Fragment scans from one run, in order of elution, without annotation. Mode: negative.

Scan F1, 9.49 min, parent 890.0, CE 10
{"mzs": [298.9, 301.0, 329.0, 342.0, 344.1, 377.9, 404.0, 414.9, 425.0, 427.9, 463.9, 494.0, 528.0, 591.9, 606.0, 665.9, 889.9, 890.4], "intensities": [35, 47, 51, 39, 47, 42, 75, 56, 33, 42, 32, 42, 40, 46, 72, 63, 100, 37]}

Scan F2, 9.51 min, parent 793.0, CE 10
{"mzs": [322.9, 391.0, 403.1, 435.0, 464.9, 482.9, 523.0, 528.9, 548.9, 566.9, 628.9, 672.9, 692.9, 712.8, 732.9, 752.9, 772.9, 792.9], "intensities": [78, 52, 81, 63, 52, 85, 54, 70, 64, 66, 70, 87, 88, 66, 69, 91, 60, 100]}

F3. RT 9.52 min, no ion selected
{"mzs": [302.4, 320.9, 343.0, 358.8, 365.0, 371.0, 445.7, 458.5, 518.8, 584.8, 623.0, 638.2, 651.7, 731.9, 745.2, 780.1, 805.2, 927.0], "intensities": [16, 37, 55, 74, 16, 32, 39, 16, 18, 21, 32, 61, 100, 29, 100, 50, 21, 32]}

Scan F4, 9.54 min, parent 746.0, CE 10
{"mzs": [253.2, 312.0, 366.0, 385.9, 417.2, 455.9, 473.9, 550.1, 551.2, 561.9, 573.0, 605.8, 645.9, 686.0, 705.9, 725.9, 745.9, 746.3], "intensities": [39, 22, 24, 19, 20, 21, 25, 40, 31, 35, 21, 21, 43, 31, 33, 27, 100, 45]}

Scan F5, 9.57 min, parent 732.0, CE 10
{"mzs": [312.2, 318.0, 329.0, 394.9, 468.0, 508.0, 546.0, 547.9, 563.9, 583.9, 591.9, 611.9, 651.9, 671.9, 692.0, 711.8, 731.9, 732.3], "intensities": [18, 21, 27, 25, 27, 18, 19, 19, 21, 28, 32, 20, 42, 34, 41, 26, 100, 29]}

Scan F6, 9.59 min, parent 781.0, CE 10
{"mzs": [311.4, 373.0, 432.0, 440.9, 469.0, 477.0, 485.0, 492.9, 536.9, 557.0, 620.9, 621.1, 636.9, 640.8, 660.9, 680.9, 761.0, 780.9], "intensities": [41, 52, 56, 38, 53, 47, 52, 59, 43, 47, 88, 42, 40, 74, 100, 78, 44, 88]}

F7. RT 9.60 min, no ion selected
{"mzs": [312.0, 339.2, 359.1, 362.7, 379.7, 392.8, 423.1, 462.0, 517.5, 542.2, 587.0, 637.4, 718.0, 745.6, 779.4, 790.9, 805.0, 910.0], "intensities": [7, 7, 26, 14, 16, 19, 11, 11, 5, 13, 32, 100, 18, 22, 4, 27, 24, 7]}

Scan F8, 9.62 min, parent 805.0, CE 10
{"mzs": [223.0, 391.0, 413.0, 448.9, 463.0, 475.1, 500.9, 536.9, 538.9, 547.0, 554.9, 560.9, 576.9, 580.9, 684.9, 784.9, 804.9, 805.3], "intensities": [31, 34, 40, 33, 33, 36, 55, 74, 55, 34, 52, 53, 33, 57, 41, 41, 72, 100]}

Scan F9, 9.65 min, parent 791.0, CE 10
{"mzs": [329.0, 379.0, 423.0, 498.9, 503.0, 507.0, 524.9, 526.9, 566.9, 586.9, 591.0, 606.9, 626.9, 646.9, 650.9, 730.8, 770.9, 790.9], "intensities": [33, 35, 35, 37, 46, 77, 35, 45, 38, 35, 36, 62, 33, 35, 54, 41, 67, 100]}

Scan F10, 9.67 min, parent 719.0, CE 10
{"mzs": [315.1, 337.1, 366.9, 428.9, 435.0, 467.0, 473.0, 475.0, 494.9, 515.0, 534.9, 555.1, 598.9, 638.9, 658.9, 678.9, 698.9, 718.9], "intensities": [34, 32, 43, 38, 35, 34, 81, 47, 61, 50, 49, 47, 57, 49, 45, 71, 78, 100]}

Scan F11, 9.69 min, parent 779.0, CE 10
{"mzs": [428.9, 434.9, 464.9, 490.9, 494.9, 496.9, 514.9, 534.9, 554.9, 574.9, 590.9, 606.2, 614.9, 618.8, 678.9, 738.8, 758.9, 778.8], "intensities": [33, 39, 37, 26, 41, 30, 38, 30, 50, 47, 22, 37, 25, 24, 45, 45, 40, 100]}

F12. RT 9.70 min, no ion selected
{"mzs": [301.0, 314.8, 318.7, 340.9, 359.0, 380.3, 398.2, 445.1, 471.5, 489.0, 580.1, 598.6, 637.5, 652.7, 690.0, 719.3, 751.0, 757.4], "intensities": [37, 32, 25, 22, 100, 27, 48, 18, 22, 29, 23, 14, 22, 52, 62, 22, 16, 16]}

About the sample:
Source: Mus musculus
Mass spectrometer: ABI Sciex 5500 QTrap
Study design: Lipidomics of mouse embryonic lenses at E18.5 comparing Gpx4 knockout with wild type to test how GPX4 loss affects phospholipids and oxidized phospholipids. Four pooled lens samples per genotype were each acquired with three scan types.
Material: embryonic eye lens
Method: precursor scan 255, negative mode, C18
Genotype: Gpx4 knockout
Time: embryonic day 18.5
Sample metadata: sample source: Eye lens tissue
Data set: Deficiency in glutathione peroxidase 4 (GPX4) results in abnormal lens development and newborn cataract
